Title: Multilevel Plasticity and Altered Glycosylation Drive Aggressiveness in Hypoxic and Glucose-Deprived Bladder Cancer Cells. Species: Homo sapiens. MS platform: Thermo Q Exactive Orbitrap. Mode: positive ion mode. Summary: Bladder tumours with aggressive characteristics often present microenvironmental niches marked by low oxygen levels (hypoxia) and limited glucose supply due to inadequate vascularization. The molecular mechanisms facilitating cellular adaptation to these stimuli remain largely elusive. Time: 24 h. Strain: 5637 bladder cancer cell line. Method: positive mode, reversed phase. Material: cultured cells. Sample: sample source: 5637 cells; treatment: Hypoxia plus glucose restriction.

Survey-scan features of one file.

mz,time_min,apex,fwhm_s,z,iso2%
522.4787,12.72,4.8e4,8,-,-
565.5375,12.75,2.4e5,300,-,-
553.5381,12.75,1.9e5,296,-,-
136.0045,12.75,1.8e5,23,-,-
511.4902,12.75,1.5e5,144,-,-
130.1671,12.75,9.6e4,41,-,-
581.5308,12.75,8.6e4,303,-,-
616.5119,12.75,6.6e4,21,-,-
558.5283,12.75,6.2e4,19,-,-
495.4755,12.75,6.0e4,31,-,-
174.1200,12.75,5.4e4,73,-,-
689.5571,12.75,5.3e4,7,-,-
136.0386,12.77,2.1e5,15,-,-
176.1351,12.77,8.1e4,345,-,-
150.0432,12.77,6.3e4,12,-,-
444.4560,12.77,5.4e4,44,-,-
745.5910,12.77,5.4e4,20,-,-
507.4751,12.77,5.4e4,7,-,-
166.0487,12.77,5.3e4,19,-,-
174.1146,12.79,9.7e4,128,-,-
174.1356,12.79,6.6e4,84,-,-
121.0651,12.79,6.1e4,7,-,-
130.1641,12.79,5.9e4,73,-,-
174.0663,12.81,6.0e4,52,-,-
136.0400,12.83,1.3e5,9,-,-
245.1359,12.83,8.1e4,13,-,-
155.1067,12.83,6.4e4,177,-,-
137.0595,12.83,5.7e4,11,-,-
168.1383,12.83,5.2e4,12,-,-
549.4288,12.83,5.1e4,12,-,-
76.0211,12.86,6.6e4,167,-,-
185.1146,12.86,5.8e4,8,-,-
812.6134,12.86,5.1e4,21,-,-
401.3411,12.88,2.0e5,7,-,-
110.0604,12.88,6.3e4,268,-,-
150.0468,12.90,1.1e5,61,-,-
174.1397,12.90,1.0e5,32,-,-
114.0978,12.90,8.4e4,29,-,-
312.3258,12.92,1.7e5,7,-,-
84.5087,12.92,6.7e4,33,-,-
644.5418,12.92,5.5e4,21,-,-
150.0433,12.95,6.0e4,13,-,-
242.2840,12.95,6.0e4,36,-,-
500.4254,12.95,5.5e4,49,-,-
130.1523,12.97,8.1e4,9,-,-
174.1167,12.97,7.3e4,9,-,-
171.0991,12.97,5.6e4,43,-,-
91.0548,12.99,5.2e4,11,-,-
115.0757,12.99,4.8e4,9,-,-
114.1243,12.99,4.6e4,19,-,-
178.0321,12.99,4.2e4,7,-,-
130.1675,13.01,1.1e5,13,-,-
108.0448,13.01,9.8e4,329,-,-
130.1987,13.01,5.6e4,124,-,-
214.0156,13.01,5.3e4,19,-,-
577.5375,13.03,2.5e5,302,-,-
321.3148,13.03,1.4e5,5,-,-
156.0515,13.03,1.1e5,288,-,-
583.5449,13.03,6.5e4,41,-,-
117.1101,13.03,6.3e4,136,-,-
139.0746,13.03,5.0e4,9,-,-
528.4982,13.06,2.0e5,11,1,-
514.4822,13.06,1.4e5,9,-,-
633.5045,13.06,7.5e4,76,-,-
860.6062,13.06,6.9e4,5,-,-
149.0599,13.06,6.5e4,103,-,-
134.0603,13.06,5.2e4,28,-,-
102.1224,13.08,7.0e4,127,-,-
206.1175,13.08,4.7e4,12,-,-
128.0818,13.08,4.6e4,31,-,-
611.1835,13.10,1.1e5,79,-,-
520.5093,13.10,9.2e4,21,-,-
534.5323,13.10,5.9e4,119,-,-
536.5486,13.10,5.5e4,23,-,-
211.1692,13.10,4.6e4,17,-,-
114.0985,13.12,7.6e4,29,-,-
135.0134,13.12,4.4e4,11,-,-
150.0477,13.14,1.1e5,31,-,-
102.1341,13.14,7.0e4,69,-,-
245.1358,13.14,6.9e4,9,-,-
123.0808,13.14,6.0e4,47,-,-
610.1829,13.17,2.1e5,63,-,-
549.4285,13.17,6.7e4,8,-,-
117.0913,13.17,5.3e4,11,-,-
482.4050,13.17,4.7e4,9,-,-
612.1811,13.19,8.5e4,68,-,-
758.2196,13.19,8.1e4,264,1,-
174.0889,13.19,5.6e4,28,-,-
166.0486,13.19,4.8e4,27,-,-
256.1753,13.21,6.9e4,216,-,-
175.0814,13.21,6.0e4,254,-,-
91.0548,13.21,5.4e4,9,-,-
153.1274,13.21,5.4e4,25,-,-
302.1443,13.21,5.1e4,21,-,-
89.0603,13.23,6.6e4,194,-,-
447.3470,13.23,4.7e4,5,-,-
190.1225,13.23,4.4e4,15,-,-
560.5477,13.26,6.7e4,40,-,-
150.0431,13.26,6.3e4,28,-,-
178.0321,13.26,6.3e4,11,-,-
904.5887,13.26,4.7e4,9,-,-
617.5313,13.28,6.5e4,17,-,-
766.5720,13.28,4.9e4,20,-,-
486.5037,13.28,4.9e4,12,-,-
566.5858,13.28,4.5e4,15,-,-
256.2634,13.30,9.5e4,11,-,-
84.5088,13.30,7.3e4,20,-,-
85.0848,13.30,7.1e4,88,-,-
814.6281,13.30,5.4e4,15,-,-
139.0747,13.30,5.3e4,24,-,-
121.0651,13.32,7.0e4,151,-,-
174.1196,13.32,6.2e4,12,-,-
519.4577,13.32,4.0e4,11,-,-
538.1446,13.35,1.8e5,7,-,-
130.1675,13.35,9.6e4,39,-,-
607.5304,13.35,5.2e4,16,-,-
137.1325,13.35,5.2e4,32,-,-
283.1749,13.35,5.1e4,29,-,-
719.5756,13.35,5.0e4,19,-,-
150.0309,13.35,4.8e4,25,-,-
603.5142,13.35,4.7e4,20,-,-
616.5121,13.37,5.5e4,21,-,-
114.0592,13.37,4.7e4,40,-,-
550.5570,13.39,7.0e4,145,-,-
282.2215,13.39,6.1e4,77,-,-
147.9838,13.39,5.9e4,7,-,-
120.1022,13.41,2.5e5,231,-,-
552.5697,13.43,8.1e4,280,-,-
171.0990,13.43,5.4e4,25,-,-
229.1993,13.43,4.7e4,11,-,-
159.1572,13.46,5.9e4,31,-,-
317.1145,13.46,4.7e4,8,-,-
129.0911,13.46,4.5e4,15,-,-
518.4936,13.48,8.1e4,9,-,-
558.5285,13.48,6.2e4,145,-,-
599.5616,13.48,6.0e4,27,-,-
101.0795,13.48,5.3e4,31,-,-
728.5191,13.50,4.6e4,13,-,-
136.0083,13.52,9.0e4,41,-,-
114.0979,13.52,7.5e4,33,-,-
153.1274,13.52,5.6e4,29,-,-
245.1359,13.52,5.4e4,8,-,-
136.0379,13.55,2.3e5,7,-,-
529.5001,13.55,6.5e4,24,-,-
151.0368,13.55,5.8e4,32,-,-
185.1145,13.55,5.8e4,21,-,-
444.4560,13.55,4.7e4,37,-,-
482.4050,13.55,4.6e4,5,-,-
689.4966,13.57,1.4e5,9,1,-
622.5078,13.57,6.7e4,266,-,-
150.0433,13.57,6.0e4,8,-,-
130.1642,13.57,5.7e4,79,-,-
519.5131,13.57,5.2e4,33,-,-
199.1694,13.57,5.2e4,36,-,-
344.2277,13.59,5.2e4,57,-,-
223.0964,13.59,5.0e4,19,-,-
612.5238,13.61,1.2e5,303,-,-
624.5227,13.61,6.3e4,37,-,-
147.9838,13.61,5.3e4,15,-,-
522.4788,13.61,5.1e4,20,-,-
601.5376,13.63,2.5e5,299,-,-
745.5553,13.63,1.0e5,127,-,-
206.0997,13.63,7.0e4,129,-,-
830.5662,13.63,6.7e4,82,-,-
633.5434,13.63,6.3e4,17,-,-
509.4732,13.63,6.1e4,9,-,-
536.5486,13.63,6.0e4,27,-,-
130.1988,13.63,6.0e4,32,-,-
585.5453,13.63,5.2e4,16,-,-
114.1242,13.63,4.7e4,17,-,-
174.0918,13.66,7.5e4,101,-,-
149.1173,13.66,6.6e4,163,-,-
534.4577,13.66,6.4e4,15,-,-
91.0548,13.66,5.6e4,20,-,-
174.1893,13.66,5.6e4,17,-,-
150.0439,13.66,5.4e4,19,-,-
793.5899,13.68,6.7e4,135,-,-
751.4077,13.68,5.3e4,13,-,-
363.2525,13.68,4.6e4,12,-,-
174.1423,13.70,7.0e4,17,-,-
137.0596,13.70,6.0e4,43,-,-
752.4028,13.70,5.7e4,24,-,-
128.1435,13.70,5.7e4,17,-,-
125.0599,13.72,5.9e4,12,-,-
124.0760,13.72,5.8e4,67,-,-
150.0432,13.72,5.6e4,25,-,-
174.0889,13.72,5.2e4,9,-,-
166.0486,13.72,4.7e4,24,-,-
105.0703,13.72,4.6e4,5,-,-
141.0907,13.72,4.5e4,7,-,-
76.0221,13.75,9.6e4,154,-,-
174.1411,13.75,9.1e4,99,-,-
157.0835,13.75,6.1e4,21,-,-
538.1624,13.75,5.8e4,37,-,-
117.0913,13.75,5.8e4,11,-,-
196.1261,13.75,4.3e4,12,-,-
644.5415,13.77,5.1e4,43,-,-
150.0862,13.79,6.0e4,32,-,-
131.0688,13.79,5.3e4,23,-,-
519.4576,13.79,4.3e4,11,-,-
